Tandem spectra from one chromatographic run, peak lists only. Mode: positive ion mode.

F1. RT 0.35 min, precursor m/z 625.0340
622.0291 : 100 | 623.0323 : 32 | 540.0060 : 14 | 477.9883 : 6 | 558.0167 : 5 | 541.0101 : 3 | 455.9863 : 3 | 393.9692 : 3 | 475.9929 : 3 | 415.9726 : 2

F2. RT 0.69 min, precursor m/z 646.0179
644.0146 : 100 | 602.0141 : 11 | 644.1700 : 7 | 492.9557 : 6 | 305.9438 : 6 | 507.3145 : 5 | 279.8192 : 5 | 514.1615 : 5

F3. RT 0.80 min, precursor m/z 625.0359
622.0288 : 100 | 623.0316 : 35 | 540.0057 : 16 | 477.9885 : 7 | 558.0168 : 6 | 393.9698 : 5 | 475.9931 : 4 | 541.0089 : 4 | 455.9853 : 3 | 413.9750 : 3

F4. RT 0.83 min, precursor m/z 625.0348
622.0292 : 100 | 623.0307 : 37 | 540.0056 : 17 | 477.9905 : 6 | 558.0193 : 5 | 393.9713 : 4 | 475.9922 : 3 | 541.0093 : 3 | 455.9881 : 3 | 415.9714 : 2

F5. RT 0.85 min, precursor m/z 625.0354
622.0289 : 100 | 623.0320 : 35 | 540.0074 : 13 | 477.9894 : 5 | 558.0159 : 5 | 541.0110 : 4 | 475.9937 : 3 | 393.9691 : 3 | 455.9886 : 2 | 331.9529 : 2

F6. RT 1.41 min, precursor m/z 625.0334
622.0292 : 100 | 623.0322 : 33 | 540.0052 : 14 | 477.9892 : 5 | 558.0158 : 5 | 393.9703 : 4 | 541.0100 : 4 | 475.9922 : 3 | 455.9874 : 3 | 415.9754 : 2

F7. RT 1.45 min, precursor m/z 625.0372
622.0288 : 100 | 623.0312 : 37 | 540.0068 : 14 | 477.9883 : 7 | 558.0167 : 5 | 393.9692 : 5 | 541.0095 : 5 | 475.9943 : 4 | 455.9860 : 3 | 413.9761 : 3

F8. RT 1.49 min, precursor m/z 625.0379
622.0287 : 100 | 623.0314 : 36 | 540.0060 : 15 | 477.9887 : 5 | 558.0169 : 5 | 541.0082 : 4 | 393.9710 : 4 | 475.9921 : 3 | 331.9542 : 3 | 455.9857 : 3

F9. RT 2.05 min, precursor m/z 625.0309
622.0284 : 100 | 623.0320 : 31 | 540.0056 : 15 | 477.9882 : 5 | 558.0191 : 4 | 541.0104 : 4 | 393.9692 : 3 | 475.9937 : 3 | 455.9873 : 3 | 413.9740 : 3

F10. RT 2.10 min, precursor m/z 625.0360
622.0291 : 100 | 623.0322 : 35 | 540.0048 : 15 | 477.9891 : 7 | 558.0187 : 4 | 541.0081 : 4 | 393.9697 : 4 | 475.9930 : 3 | 455.9868 : 3 | 331.9525 : 2

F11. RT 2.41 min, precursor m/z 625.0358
622.0291 : 100 | 623.0330 : 35 | 540.0046 : 15 | 477.9899 : 5 | 558.0178 : 5 | 393.9702 : 4 | 475.9957 : 4 | 541.0102 : 3 | 455.9864 : 3 | 413.9785 : 3

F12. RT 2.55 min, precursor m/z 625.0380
622.0289 : 100 | 623.0319 : 34 | 540.0065 : 14 | 477.9909 : 6 | 558.0143 : 5 | 541.0082 : 5 | 475.9962 : 4 | 455.9852 : 3 | 393.9702 : 3 | 331.9525 : 3

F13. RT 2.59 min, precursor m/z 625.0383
622.0287 : 100 | 623.0315 : 36 | 540.0057 : 15 | 558.0150 : 5 | 477.9893 : 5 | 541.0095 : 4 | 475.9949 : 4 | 393.9706 : 3 | 455.9898 : 3 | 331.9536 : 3

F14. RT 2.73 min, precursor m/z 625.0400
622.0291 : 100 | 623.0313 : 33 | 540.0053 : 13 | 477.9920 : 5 | 558.0142 : 5 | 393.9708 : 4 | 541.0107 : 4 | 475.9937 : 4 | 455.9876 : 3 | 413.9779 : 2

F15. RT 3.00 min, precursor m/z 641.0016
602.0284 : 100 | 379.9666 : 40 | 603.0259 : 37 | 230.9921 : 36 | 175.0197 : 31 | 540.0217 : 30 | 496.8389 : 29 | 341.9105 : 27 | 476.8714 : 26 | 337.1058 : 25

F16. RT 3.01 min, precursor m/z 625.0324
622.0289 : 100 | 623.0325 : 31 | 540.0046 : 16 | 477.9896 : 5 | 558.0179 : 5 | 393.9710 : 4 | 475.9938 : 3 | 541.0094 : 3 | 455.9873 : 3 | 415.9740 : 2

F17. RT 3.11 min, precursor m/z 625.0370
622.0291 : 100 | 623.0320 : 36 | 540.0061 : 14 | 477.9908 : 7 | 475.9944 : 4 | 393.9700 : 4 | 558.0195 : 4 | 541.0087 : 3 | 413.9785 : 3 | 455.9866 : 2

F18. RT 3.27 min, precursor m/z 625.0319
622.0284 : 100 | 623.0334 : 30 | 540.0063 : 13 | 477.9916 : 6 | 558.0171 : 5 | 393.9701 : 3 | 541.0092 : 3 | 475.9936 : 3 | 455.9886 : 2 | 413.9777 : 2

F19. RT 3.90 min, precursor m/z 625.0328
622.0282 : 100 | 623.0321 : 37 | 540.0060 : 15 | 477.9879 : 6 | 558.0157 : 5 | 393.9700 : 4 | 455.9886 : 4 | 541.0088 : 3 | 413.9765 : 3 | 475.9930 : 3

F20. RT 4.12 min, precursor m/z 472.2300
183.1023 : 100 | 182.0943 : 18 | 184.1039 : 10 | 219.0233 : 4 | 261.9238 : 4 | 343.9662 : 4 | 338.2083 : 4 | 375.2661 : 3 | 181.0818 : 3 | 159.0663 : 3

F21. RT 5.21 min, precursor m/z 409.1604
409.1648 : 100 | 337.2060 : 17 | 338.2090 : 10 | 279.0823 : 8 | 335.2223 : 8 | 253.0398 : 7 | 149.0104 : 7 | 349.2027 : 7 | 245.0709 : 7 | 98.9873 : 7

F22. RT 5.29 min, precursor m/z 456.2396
183.1024 : 100 | 184.1064 : 16 | 182.0978 : 12

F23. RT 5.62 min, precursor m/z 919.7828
120.0790 : 100 | 204.0866 : 99 | 183.1544 : 97 | 159.0932 : 87 | 230.1105 : 77 | 245.0731 : 65 | 279.0932 : 46 | 692.4480 : 46 | 136.0710 : 46 | 215.1343 : 46

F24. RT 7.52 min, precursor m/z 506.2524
105.0701 : 100 | 249.1125 : 26 | 119.0500 : 12 | 121.0645 : 9 | 129.0518 : 8 | 111.0428 : 7 | 106.0723 : 7 | 193.0889 : 6 | 103.0550 : 5 | 173.0964 : 3

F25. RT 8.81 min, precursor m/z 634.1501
634.1574 : 100 | 301.0568 : 29 | 184.0619 : 20 | 299.0661 : 20 | 117.9649 : 19 | 175.0296 : 19 | 375.0901 : 17 | 305.0157 : 16 | 309.8694 : 16 | 226.0497 : 15

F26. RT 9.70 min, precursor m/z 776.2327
355.0689 : 100 | 299.0593 : 76 | 359.0278 : 46 | 223.0637 : 41 | 356.0691 : 33 | 285.0084 : 30 | 225.0422 : 27 | 300.0600 : 26 | 371.1025 : 20 | 429.0843 : 20

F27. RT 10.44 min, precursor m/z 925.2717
355.0696 : 100 | 299.0617 : 48 | 359.0275 : 35 | 356.0705 : 32 | 371.1006 : 30 | 429.0858 : 28 | 373.0858 : 25 | 167.0542 : 23 | 223.0638 : 23 | 357.0672 : 23

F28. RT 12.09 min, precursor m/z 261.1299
261.1296 : 100 | 178.0993 : 7 | 183.0910 : 6 | 147.0918 : 6 | 161.0954 : 5 | 189.0929 : 4 | 151.1098 : 4 | 184.0957 : 4 | 103.0526 : 4 | 218.1212 : 4

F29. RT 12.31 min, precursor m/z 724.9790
701.9610 : 100 | 703.9614 : 46 | 683.9503 : 31 | 702.9670 : 19 | 681.9542 : 15 | 711.9525 : 13 | 582.0144 : 8 | 685.9464 : 8 | 713.9547 : 8 | 602.0222 : 7

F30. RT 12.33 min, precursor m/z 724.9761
701.9630 : 100 | 703.9588 : 43 | 711.9570 : 19 | 683.9510 : 19 | 702.9652 : 17 | 681.9578 : 14 | 582.0181 : 10 | 602.0255 : 9 | 685.9454 : 8 | 684.9560 : 6

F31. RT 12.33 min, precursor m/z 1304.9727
701.9624 : 100 | 703.9583 : 45 | 1304.9700 : 16 | 683.9521 : 15 | 702.9672 : 12 | 711.9609 : 10 | 685.9501 : 6 | 713.9567 : 5 | 704.9590 : 5 | 684.9646 : 3

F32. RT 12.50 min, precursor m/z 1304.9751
701.9608 : 100 | 703.9601 : 47 | 683.9539 : 26 | 1304.9639 : 18 | 702.9658 : 14 | 711.9530 : 12 | 713.9636 : 7 | 685.9473 : 6 | 684.9645 : 4 | 282.8796 : 3

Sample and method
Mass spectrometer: impact
Method: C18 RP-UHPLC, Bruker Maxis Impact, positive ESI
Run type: blank
Study: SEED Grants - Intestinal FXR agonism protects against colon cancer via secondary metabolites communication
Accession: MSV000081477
